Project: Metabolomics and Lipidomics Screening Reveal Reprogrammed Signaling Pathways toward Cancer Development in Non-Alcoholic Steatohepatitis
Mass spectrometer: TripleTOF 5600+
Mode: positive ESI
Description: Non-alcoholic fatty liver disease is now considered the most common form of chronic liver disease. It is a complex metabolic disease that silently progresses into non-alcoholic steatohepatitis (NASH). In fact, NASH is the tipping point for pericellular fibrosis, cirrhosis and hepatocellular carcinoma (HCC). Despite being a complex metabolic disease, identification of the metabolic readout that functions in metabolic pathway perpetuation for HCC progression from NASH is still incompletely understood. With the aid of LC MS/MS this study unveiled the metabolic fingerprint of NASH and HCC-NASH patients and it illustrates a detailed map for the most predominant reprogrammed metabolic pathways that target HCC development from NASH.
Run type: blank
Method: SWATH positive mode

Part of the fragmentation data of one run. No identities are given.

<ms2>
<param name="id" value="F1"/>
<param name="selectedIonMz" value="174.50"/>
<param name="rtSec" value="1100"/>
<masses>149.023 158.155 135.043 105.070 135.097 77.039 91.054 73.064 93.058 157.087 172.103 107.048 133.065 115.053 79.053 170.096 117.059 59.050 163.038 65.039 147.087 105.035 150.026 102.091 121.078 128.060 106.067 81.068 55.054 57.069 130.064 159.157 69.070 89.060 165.079 151.114</masses>
<heights>10000 9180 8394 2905 2776 2766 2708 2441 2262 2111 1965 1913 1860 1857 1812 1809 1788 1774 1769 1737 1677 1584 1564 1534 1519 1431 1385 1384 1383 1337 1315 1216 1214 1201 1180 1177</heights>
</ms2>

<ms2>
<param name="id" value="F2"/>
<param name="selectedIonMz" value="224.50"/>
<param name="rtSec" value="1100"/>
<masses>149.023 205.160 159.067 220.182 207.158 219.177 222.112 93.072 217.110 158.026 131.098 165.055 57.069 179.106 177.130 193.124 121.029 119.086 211.165 55.054 177.058 189.114 91.054 209.117 129.068 206.160 79.053 195.130 150.027 214.221 133.103 209.150 73.065 81.070 144.086 77.038</masses>
<heights>10000 9365 2996 2625 2395 2360 1735 1729 1714 1711 1588 1560 1442 1418 1412 1405 1335 1298 1248 1220 1212 1211 1206 1203 1177 1163 1137 1124 1085 1069 1022 1019 1016 1002 1000 999</heights>
</ms2>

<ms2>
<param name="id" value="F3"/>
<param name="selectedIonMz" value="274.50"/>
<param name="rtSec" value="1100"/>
<masses>149.023 150.027 256.299 205.086 270.318 57.070 270.276 121.030 186.221 201.046 257.303 112.895 158.192</masses>
<heights>10000 1016 898 651 400 397 394 322 289 282 248 236 204</heights>
</ms2>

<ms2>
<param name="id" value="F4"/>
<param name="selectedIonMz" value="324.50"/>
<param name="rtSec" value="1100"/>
<masses>147.081 304.300 291.254 163.075 317.118 309.206 305.300 151.097 112.897 299.198 199.167 312.329 316.283 114.895 307.183 320.291 152.059 300.352 133.086 313.249 319.110 301.143 264.752 91.056 267.192 221.126 318.124 314.347 145.107 314.259 285.199 241.148 310.247 193.127 269.198 98.985</masses>
<heights>10000 8965 6533 5894 4766 3909 3318 3293 2791 2301 2124 2068 1785 1748 1705 1698 1580 1547 1541 1531 1492 1449 1448 1436 1361 1327 1289 1285 1284 1273 1265 1255 1222 1194 1185 1139</heights>
</ms2>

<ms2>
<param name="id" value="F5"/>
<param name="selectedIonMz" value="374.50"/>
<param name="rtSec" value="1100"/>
<masses>149.023 163.076 355.069 266.999 371.100 366.301 357.071 105.033 129.054 356.069 365.137 336.289 341.095 112.895 199.927 167.034 147.080 239.147 335.277 150.029 133.084 73.048 289.160 371.313 353.247 350.348 195.121 354.335 355.229 299.168 333.274 148.079 369.115 363.330 109.100 161.099</masses>
<heights>10000 9717 6172 3403 2284 1952 1891 1888 1835 1812 1677 1492 1470 1403 1300 1294 1244 1200 1194 1136 1085 1080 1032 1021 989 984 969 957 921 917 894 859 855 852 848 840</heights>
</ms2>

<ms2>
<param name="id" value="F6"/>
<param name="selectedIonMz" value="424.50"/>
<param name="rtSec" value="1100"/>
<masses>149.023 401.193 112.895 417.258 421.227 221.088 133.086 147.077 409.196 404.381 409.269 403.245 171.138 418.259 89.058 114.894 412.284 341.015 59.061 385.235 177.110 353.259 350.310 422.328 418.189 408.285 410.304 407.137 185.115 413.272 415.233 129.056 404.251 270.260 201.044</masses>
<heights>10000 8769 8364 8305 8170 6145 5535 5513 5421 5057 4430 4390 4360 4322 4263 4185 4101 3896 3664 3639 3353 3337 3332 3318 3294 3278 3272 3267 3207 3132 2970 2954 2937 2927 2763</heights>
</ms2>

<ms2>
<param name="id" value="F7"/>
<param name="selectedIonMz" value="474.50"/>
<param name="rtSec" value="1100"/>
<masses>445.120 341.019 429.087 147.065 461.280 446.121 451.345 468.369 430.091 342.022 369.125 447.117 343.016 221.085 431.090 464.152 457.276 459.177 227.202 370.127 133.087 467.359 461.180 463.158 223.071 281.054 462.190 207.032 443.268 112.896 336.705 295.095 452.292 324.984 334.702 264.758</masses>
<heights>10000 9355 5967 4731 4158 3657 3398 3059 2983 2830 2756 2727 2429 2257 2161 2106 2086 2002 1849 1799 1776 1704 1428 1428 1366 1360 1293 1287 1270 1261 1216 1213 1146 1124 1100 1083</heights>
</ms2>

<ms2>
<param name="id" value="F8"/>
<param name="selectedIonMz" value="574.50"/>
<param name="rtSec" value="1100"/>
<masses>512.419 227.202 556.427 539.382 495.392 489.330 557.437 540.397 513.417 133.085 403.152 336.694 555.394 561.363 550.634 173.084 461.182 564.358 565.277 177.116 262.759 551.302 112.897 147.081 570.281 221.085 552.297 490.326 557.098 572.423 563.210 567.365 496.400 551.239 223.078</masses>
<heights>10000 9863 9399 7393 3718 3010 2893 2849 2424 2303 1757 1678 1517 1429 1409 1407 1329 1292 1248 1188 1133 1091 1053 1013 1013 1011 997 942 882 880 873 827 824 821 793</heights>
</ms2>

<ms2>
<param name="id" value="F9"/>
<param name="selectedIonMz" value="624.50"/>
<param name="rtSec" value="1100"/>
<masses>610.183 611.183 621.360 556.442 355.070 227.200 612.177 600.446 533.346 601.448 622.351 583.410 281.048 607.238 221.086 557.443 356.070 613.182 441.096 266.997 584.432 622.404 357.065 228.204 539.425 177.110 534.354 540.424 608.359 616.456 558.436 602.442 133.085 260.761 614.195 295.099</masses>
<heights>10000 8257 8076 7227 6367 5728 4570 3594 2996 2905 2854 2837 2323 2201 2167 2146 1954 1940 1592 1410 1357 1344 1340 1310 1080 1010 989 971 956 911 863 808 790 789 787 777</heights>
</ms2>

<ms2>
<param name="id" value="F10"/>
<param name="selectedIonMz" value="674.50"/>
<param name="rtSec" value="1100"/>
<masses>665.385 600.469 666.398 577.374 671.457 667.380 664.458 429.085 651.265 672.461 227.199 341.018 601.470 430.091 578.371 355.079 652.263 621.401 583.445 584.463 663.426 431.093 133.087 660.485 602.462 667.456 662.470 670.422 672.344 221.084 659.537 653.268 342.019 281.052 484.557 665.488</masses>
<heights>10000 5664 3992 2297 2241 2202 2046 1967 1840 1432 1304 1199 1118 1096 1038 972 945 928 899 870 858 845 748 707 676 618 612 559 555 554 550 547 533 501 473 467</heights>
</ms2>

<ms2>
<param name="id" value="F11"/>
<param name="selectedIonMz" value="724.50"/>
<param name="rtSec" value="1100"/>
<masses>708.490 709.492 710.483 691.464 644.498 621.396 692.460 711.421 709.398 645.511 133.087 227.199 665.427 622.398 707.515 715.482 711.513 701.426 277.217 666.430 705.313 646.494 704.525 706.374 221.142 708.379</masses>
<heights>10000 4595 2634 1108 955 862 640 618 606 437 427 349 347 344 335 329 318 294 287 278 278 274 258 238 211 211</heights>
</ms2>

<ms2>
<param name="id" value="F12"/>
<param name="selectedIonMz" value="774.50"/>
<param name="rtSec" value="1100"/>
<masses>752.519 753.519 754.520 735.488 758.233 688.525 760.218 753.424 759.228 736.503 133.088 755.521 759.527 277.222 761.423 177.113</masses>
<heights>10000 4929 1512 1119 760 674 576 562 548 470 454 416 335 289 283 231</heights>
</ms2>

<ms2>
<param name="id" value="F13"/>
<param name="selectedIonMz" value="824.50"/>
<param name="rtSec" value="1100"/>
<masses>817.473 818.474 819.477 811.517 812.525 820.484 814.666 732.554 814.402 820.576 821.485 733.547 810.475 821.566 806.458 801.656 817.656 822.467 811.279 804.518 800.550 610.662 682.421 667.393 817.729 822.545 602.478 811.414</masses>
<heights>10000 4709 2610 846 787 651 583 576 568 528 485 459 401 385 380 359 349 325 303 279 279 278 257 255 249 245 242 240</heights>
</ms2>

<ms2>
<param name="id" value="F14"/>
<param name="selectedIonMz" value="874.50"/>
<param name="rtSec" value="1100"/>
<masses>861.499 862.488 863.501 562.495 855.407 680.403 622.433 666.494 872.414 864.541 544.518 620.459 865.573 722.439 716.356 853.642 488.545 660.429 668.493 484.560 618.435 539.547 673.441 672.457 865.483 860.575 676.391 674.392 776.569 657.478 558.503 602.470 867.561 853.493 590.535 560.488</masses>
<heights>10000 6157 2126 1144 1141 1140 1122 1086 1072 934 915 869 798 769 723 701 700 694 665 663 637 630 623 622 618 616 591 587 587 582 569 556 536 530 510 499</heights>
</ms2>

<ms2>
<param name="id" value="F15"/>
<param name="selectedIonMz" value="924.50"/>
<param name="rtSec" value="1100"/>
<masses>922.015 905.531 706.343 906.285 842.246 784.300 907.514 694.387 782.271 918.227 906.524 636.408 768.332 692.382 690.383 600.479 712.344 678.401 921.443 913.491 710.346 750.323 910.258 687.443 756.344 915.434 820.583 909.260 908.273 907.269 634.412 764.296 837.302 689.426 682.399 544.490</masses>
<heights>10000 7759 4705 4673 4246 4106 3999 3750 3223 2827 2810 2795 2705 2690 2686 2615 2600 2537 2428 2399 2365 2303 2277 2211 2183 2134 2020 2010 2009 2008 2004 1949 1929 1750 1742 1646</heights>
</ms2>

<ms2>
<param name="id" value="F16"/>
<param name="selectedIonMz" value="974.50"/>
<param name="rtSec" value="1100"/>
<masses>858.208 972.135 828.270 860.191 712.344 969.374 844.216 708.362 904.232 846.233 692.383 694.372 696.367 953.623 943.197 900.185 706.362 698.378 964.190 958.136 824.259 716.335 562.499 920.164 962.164 842.229 618.436 482.577 962.647 960.138 957.649 958.417 472.579 959.451 956.176 916.178</masses>
<heights>10000 9985 8872 8203 7734 7681 7529 7432 6196 6021 5977 5718 5449 5093 5078 4949 4941 4915 4497 4485 4460 4414 4412 4395 4182 4175 4089 3865 3857 3853 3848 3848 3826 3818 3813 3748</heights>
</ms2>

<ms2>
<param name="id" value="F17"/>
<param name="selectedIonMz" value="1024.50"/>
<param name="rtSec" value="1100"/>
<masses>1008.079 1006.104 1019.135 1010.084 1008.675 1012.101 938.174 562.485 844.337 1022.474 1014.102 1001.121 710.344 1002.089 708.359 1006.064 958.169 712.368 1021.542 1014.762 1008.563 1004.101 1003.412 632.437 890.208 676.409 852.243 112.898 768.315 484.556 1020.461 1020.524 1020.606 1021.141 1010.264 564.486</masses>
<heights>10000 4158 3772 3552 3318 3140 3025 2810 2656 2505 2495 2479 2437 2086 2085 2070 2020 1742 1669 1664 1659 1655 1654 1642 1559 1541 1525 1467 1448 1437 1251 1251 1251 1251 1245 1241</heights>
</ms2>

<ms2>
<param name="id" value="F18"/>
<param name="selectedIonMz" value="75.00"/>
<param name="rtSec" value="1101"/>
<masses>59.052 69.046 61.031 53.003 60.047 70.067 72.084 53.039 65.040 68.053 62.024 58.030 51.024 60.081 58.066 60.057 72.047 54.032 55.054</masses>
<heights>10000 3369 1273 1158 1005 782 693 623 532 520 366 354 304 300 274 269 263 226 200</heights>
</ms2>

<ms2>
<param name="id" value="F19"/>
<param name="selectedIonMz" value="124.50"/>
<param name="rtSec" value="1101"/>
<masses>118.086 58.065 59.049 73.064 65.039 121.032 108.082 122.093 91.055 121.094 59.072 107.073 79.052 93.059 119.087 120.086 117.074 114.092 77.039 93.038 81.069 78.039 104.049 111.040 60.051 55.055 100.077 72.083 115.053 61.027 106.066 92.051 103.051 109.009 58.029 69.072</masses>
<heights>10000 5078 4307 2627 2036 2020 1699 1490 1442 1355 1219 1185 1168 1066 1013 880 848 798 781 778 774 739 671 659 645 618 602 597 526 518 501 496 494 477 454 453</heights>
</ms2>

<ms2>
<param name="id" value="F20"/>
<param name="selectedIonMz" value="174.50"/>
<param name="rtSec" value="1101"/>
<masses>158.154 149.023 135.044 73.065 135.098 112.894 158.097 133.065 132.081 134.065 117.063 163.121 121.026 91.055 102.092 59.049 115.054 81.070 163.076 65.038 118.087 159.089 129.067 165.093 149.110 130.064 119.086 172.105 69.069 121.091 77.039 162.101 105.034 171.105 163.037 89.059</masses>
<heights>10000 7681 6118 2869 2849 2449 2354 2231 2174 2126 2048 2040 1960 1877 1877 1812 1794 1740 1708 1556 1536 1509 1470 1421 1405 1398 1373 1361 1355 1351 1305 1227 1217 1160 1137 1118</heights>
</ms2>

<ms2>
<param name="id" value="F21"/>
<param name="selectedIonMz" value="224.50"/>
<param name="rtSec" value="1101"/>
<masses>149.025 205.159 159.066 220.183 217.111 165.057 179.108 209.153 145.103 219.176 177.059 77.040 95.085 93.070 73.066 221.154 173.083 211.176 155.073 129.072 141.000 204.138 207.177 107.086 57.071 67.056 111.119 151.077 59.050 193.119 127.068 117.069 69.070 137.093 121.102 55.057</masses>
<heights>10000 9722 2708 2367 2180 2125 1858 1843 1819 1763 1696 1606 1595 1526 1481 1464 1448 1426 1372 1351 1305 1300 1290 1261 1227 1212 1190 1132 1091 1089 1074 1069 1062 1052 1049 1030</heights>
</ms2>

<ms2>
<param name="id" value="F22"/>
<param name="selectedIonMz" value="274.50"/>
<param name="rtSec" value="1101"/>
<masses>149.024 150.028 205.085 256.300 57.070 121.030 257.192 270.315 186.224 270.279 201.048 112.896</masses>
<heights>10000 1051 828 668 349 326 296 291 276 244 223 212</heights>
</ms2>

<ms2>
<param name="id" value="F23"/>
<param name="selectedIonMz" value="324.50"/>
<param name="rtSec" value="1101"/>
<masses>304.300 147.081 163.076 291.257 151.097 305.303 312.329 112.896 283.225 281.254 307.254 300.354 317.116 313.239 91.055 133.085 301.146 309.209 311.178 114.892 314.345 265.162 221.118 309.189 283.169 291.092 322.215 277.898 148.087 199.169 251.156 297.153 197.124 316.289 161.095 105.032</masses>
<heights>10000 9829 7119 5391 4736 4402 2969 2598 2563 2554 2473 2444 2382 2358 2006 1979 1919 1884 1882 1801 1691 1545 1473 1409 1404 1367 1359 1270 1257 1237 1199 1183 1169 1149 1108 1097</heights>
</ms2>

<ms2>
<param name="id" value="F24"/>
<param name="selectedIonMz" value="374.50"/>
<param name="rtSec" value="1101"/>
<masses>163.076 149.023 335.279 355.071 371.101 365.138 266.999 129.055 366.141 201.050 167.037 164.078 253.186 363.175 371.317 372.109 367.286 105.034 343.154 133.089 147.078 195.121 362.300 356.080 356.199 351.348 112.895 336.286 337.273 353.204 119.087 359.126 351.930 352.240 71.085 357.266</masses>
<heights>10000 8867 3777 3765 2412 2393 1987 1761 1709 1428 1350 1345 1298 1290 1243 1243 1196 1187 1122 1075 1069 953 936 931 925 917 908 834 829 817 786 784 781 776 770 754</heights>
</ms2>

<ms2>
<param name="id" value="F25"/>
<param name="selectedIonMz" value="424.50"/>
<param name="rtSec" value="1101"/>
<masses>417.261 401.189 149.024 147.072 112.895 410.307 409.260 402.195 422.237 185.118 421.289 133.085 414.323 341.019 407.301 420.246 415.254 407.351 114.894 255.201 295.100 399.248 153.085 289.063 413.285 419.262 412.274 401.255 89.058 177.131 59.058 221.090 390.175 421.232 237.152 387.149</masses>
<heights>10000 9805 9541 9126 8193 7837 6860 6592 6543 6357 6074 6035 6016 5874 5757 5605 5562 5518 5493 5439 5068 5000 4358 4246 4180 4177 4131 4109 4084 4080 4060 4058 4019 3977 3840 3809</heights>
</ms2>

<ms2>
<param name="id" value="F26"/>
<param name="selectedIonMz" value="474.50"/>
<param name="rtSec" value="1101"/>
<masses>341.017 445.117 429.085 147.067 446.120 430.087 431.087 467.354 447.118 227.201 461.290 221.083 462.155 342.020 260.763 262.765 468.364 112.897 281.059 457.278 453.216 149.033 207.033 369.122 336.690 343.015 464.299 467.188 451.357 462.297 452.298 448.121 467.275 460.257 456.208 417.230</masses>
<heights>10000 8335 4756 3728 3015 2961 2913 2874 2756 2729 2681 2578 2578 2460 2346 2273 2258 2075 2054 1963 1948 1776 1763 1669 1592 1556 1536 1536 1520 1479 1464 1404 1320 1307 1304 1299</heights>
</ms2>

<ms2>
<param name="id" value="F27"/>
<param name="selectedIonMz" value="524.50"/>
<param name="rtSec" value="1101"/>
<masses>281.053 227.201 503.108 468.386 495.363 282.054 512.413 415.036 147.065 283.051 505.312 519.146 505.105 504.110 521.150 451.369 221.085 519.322 522.363 520.145 341.020 506.323 133.087 299.063 445.291 506.096 517.332 326.972 507.324 452.361 469.395 521.244 514.336 503.397 496.354 228.209</masses>
<heights>10000 4414 4214 3831 3784 3623 3608 3137 2649 2352 2229 2219 2148 2069 1940 1880 1737 1605 1416 1415 1373 1349 1267 1195 1194 1188 1164 1153 1153 1089 1070 1046 1036 1025 1020 1015</heights>
</ms2>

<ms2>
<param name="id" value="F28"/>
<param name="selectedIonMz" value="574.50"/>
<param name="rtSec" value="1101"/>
<masses>227.201 556.422 539.382 512.418 540.387 133.086 557.440 495.384 572.445 489.317 551.215 147.078 228.206 173.082 403.140 260.761 513.422 565.253 561.366 567.281 552.204 558.426 555.305 559.380 550.626 177.113 568.293 89.062 221.085 562.350 555.403 327.196 561.434 320.711 569.291</masses>
<heights>10000 7119 6421 6343 2795 2272 2263 2169 2094 1726 1674 1497 1492 1455 1436 1417 1405 1273 1196 1158 1141 1110 1069 990 989 973 928 919 917 883 840 791 728 726 699</heights>
</ms2>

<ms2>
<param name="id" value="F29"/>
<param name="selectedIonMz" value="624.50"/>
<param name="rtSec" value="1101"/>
<masses>610.184 621.364 611.186 556.439 355.069 227.201 612.185 600.446 533.346 622.365 601.451 583.410 356.068 613.175 584.418 336.686 221.086 557.445 607.218 616.471 357.069 281.053 618.466 609.307 441.105 620.370 133.085 282.055 539.417 177.112 612.345 267.003 608.240 534.345 585.403 603.452</masses>
<heights>10000 9814 5996 5537 5386 4958 4443 3965 3264 3127 2482 2445 2037 1791 1787 1682 1626 1592 1499 1350 1334 1290 1281 1160 1144 1110 1096 1052 1010 984 982 945 942 892 889 864</heights>
</ms2>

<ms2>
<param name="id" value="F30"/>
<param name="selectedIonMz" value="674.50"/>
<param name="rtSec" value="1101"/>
<masses>665.388 600.467 577.369 429.086 666.396 664.458 667.401 651.261 227.202 671.458 601.473 621.400 341.019 355.076 583.438 221.088 430.090 578.386 668.383 177.115 652.422 295.105 472.573 133.088 647.449 670.396 400.989 262.756 579.379 661.467 334.698 652.255 653.250 593.242 653.583 431.087</masses>
<heights>10000 5791 3667 2917 2761 2340 2336 2234 2136 2075 1970 1592 1348 1183 1141 1027 959 892 773 766 709 706 693 689 678 663 657 651 640 629 620 602 576 575 573 555</heights>
</ms2>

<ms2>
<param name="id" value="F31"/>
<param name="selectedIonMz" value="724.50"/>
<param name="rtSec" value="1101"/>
<masses>708.492 709.498 691.462 644.493 710.492 710.448 709.418 621.400 692.470 645.512 277.219 133.088 715.488 665.427 627.471 227.200 177.116 702.447 646.502 711.422 701.364</masses>
<heights>10000 4067 1448 1153 991 951 816 656 598 509 431 424 376 365 364 273 253 249 238 219 207</heights>
</ms2>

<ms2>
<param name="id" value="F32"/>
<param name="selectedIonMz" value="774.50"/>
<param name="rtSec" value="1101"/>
<masses>752.519 753.520 754.518 735.491 758.225 759.226 688.530 760.225 133.087 277.218 768.502 689.519 758.579 736.519 177.114 737.496 755.536 321.250 761.221</masses>
<heights>10000 5391 2150 1230 941 925 643 417 407 358 344 326 325 312 242 222 216 201 201</heights>
</ms2>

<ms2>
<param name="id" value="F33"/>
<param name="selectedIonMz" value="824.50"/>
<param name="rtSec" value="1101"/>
<masses>817.470 818.472 819.473 811.508 812.516 732.546 733.570 807.564 470.575 820.484 820.282 753.474 813.528 820.582 820.541 814.871 810.513 813.598 709.683 338.684 355.070 824.490 430.119 815.915 822.581 819.363 815.609 449.662 518.627 610.654 444.674 821.438 735.524 503.110 709.461</masses>
<heights>10000 4504 2588 1366 950 942 586 572 471 420 396 380 354 352 334 332 331 331 327 313 307 287 287 272 267 264 263 262 245 230 227 220 208 207 205</heights>
</ms2>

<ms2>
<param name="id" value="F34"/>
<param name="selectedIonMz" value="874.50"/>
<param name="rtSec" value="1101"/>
<masses>861.486 862.506 863.510 863.575 872.448 853.439 622.453 650.516 546.509 618.440 655.463 558.490 687.434 758.482 604.460 564.475 874.505 859.527 827.472 736.359 544.506 671.459 677.420 863.447 855.608 722.483 336.695 616.443 615.476 645.521 660.403 652.513 648.512 620.469 864.606 588.503</masses>
<heights>10000 3086 1122 1074 1074 1071 1061 970 927 908 857 759 757 751 747 720 717 710 697 657 636 628 596 582 577 570 533 528 526 503 467 464 463 454 445 444</heights>
</ms2>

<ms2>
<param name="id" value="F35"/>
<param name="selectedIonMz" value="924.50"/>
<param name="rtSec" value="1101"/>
<masses>922.009 905.531 696.369 906.523 692.380 690.362 712.340 636.418 694.375 714.345 708.350 710.354 842.229 896.206 768.311 921.546 908.262 691.412 907.536 706.345 905.436 907.448 774.326 748.333 472.574 782.291 771.489 616.450 909.274 810.298 756.325 828.255 687.422 917.491 562.487 785.323</masses>
<heights>10000 7617 6655 6108 4836 4727 4182 4155 4136 3589 3457 3455 3225 3098 3091 3000 2878 2800 2764 2756 2534 2532 2446 2299 2169 2142 2112 2076 2069 1948 1898 1874 1799 1742 1720 1705</heights>
</ms2>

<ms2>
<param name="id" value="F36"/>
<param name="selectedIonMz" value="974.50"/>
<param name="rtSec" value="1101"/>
<masses>918.190 858.210 900.215 916.151 922.193 692.392 690.392 965.422 953.610 844.261 790.291 848.235 934.152 486.573 636.427 710.356 922.271 708.349 912.178 694.395 970.035 955.303 714.381 906.205 960.163 962.183 959.457 972.193 604.475 952.250 936.138 930.140 898.252 846.260 766.307 752.338</masses>
<heights>10000 7383 7280 7046 6753 5874 5596 5391 5356 5342 5166 5088 4712 4707 4644 4624 4426 4397 4387 4336 4202 4170 4121 4062 3904 3894 3887 3606 3584 3569 3567 3555 3494 3364 3228 3198</heights>
</ms2>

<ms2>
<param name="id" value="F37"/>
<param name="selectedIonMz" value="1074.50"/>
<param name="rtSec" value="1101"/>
<masses>988.145 1061.579 990.116 998.131 1054.287 1064.578 1060.935 782.307 930.296 842.237 978.128 1072.302 1068.086 996.093 994.109 960.163 1053.680 1006.089 992.135 1060.571 1058.089 1026.086 958.151 944.153 876.507 828.262 1071.338 1049.246 1004.088 976.092 976.172 972.240 932.261 925.297 902.227 1070.335</masses>
<heights>10000 7656 7393 6680 6494 6133 6123 5918 5732 5156 5146 4617 4609 4451 4446 4370 4224 3728 3701 3062 3057 3010 2910 2888 2783 2705 2307 2284 2234 2202 2202 2198 2152 2145 2118 1538</heights>
</ms2>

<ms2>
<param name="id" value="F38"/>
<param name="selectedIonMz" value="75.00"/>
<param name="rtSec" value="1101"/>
<masses>59.050 69.044 53.039 70.066 61.044 53.002 60.049 72.081 60.082 65.039 61.028 73.063 58.063 60.063 51.023 73.089 70.045</masses>
<heights>10000 3723 1583 952 913 793 734 732 560 547 530 463 414 282 258 230 225</heights>
</ms2>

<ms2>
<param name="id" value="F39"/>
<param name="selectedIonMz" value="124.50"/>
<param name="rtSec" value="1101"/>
<masses>118.086 58.065 59.050 73.064 59.072 108.080 65.038 121.028 120.078 72.080 77.038 107.074 93.055 119.089 91.053 117.058 109.008 81.068 122.095 121.091 109.081 114.094 89.057 106.063 67.053 95.087 109.062 64.925 115.056 55.055 69.070 60.046 80.025 103.055 80.052 92.049</masses>
<heights>10000 7617 4177 3958 2881 2681 2590 2168 2085 1693 1603 1523 1521 1438 1064 1046 961 916 871 834 788 770 742 706 618 571 546 535 496 488 463 458 440 432 409 409</heights>
</ms2>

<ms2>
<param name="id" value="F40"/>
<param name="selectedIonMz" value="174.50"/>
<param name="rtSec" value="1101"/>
<masses>158.155 149.023 135.045 135.105 163.131 73.064 171.096 158.098 59.049 102.090 163.040 91.054 133.069 150.027 57.068 149.119 156.089 79.054 107.078 93.065 105.069 89.059 123.116 161.101 130.064 170.101 117.065 55.054 148.073 115.055 152.062 77.038 141.058 139.111 129.072 162.105</masses>
<heights>10000 6997 4075 2849 2330 2200 2087 2006 1833 1801 1727 1558 1487 1428 1394 1356 1332 1285 1268 1244 1223 1221 1183 1157 1150 1147 1122 1096 1080 1079 1047 1046 1038 1000 999 998</heights>
</ms2>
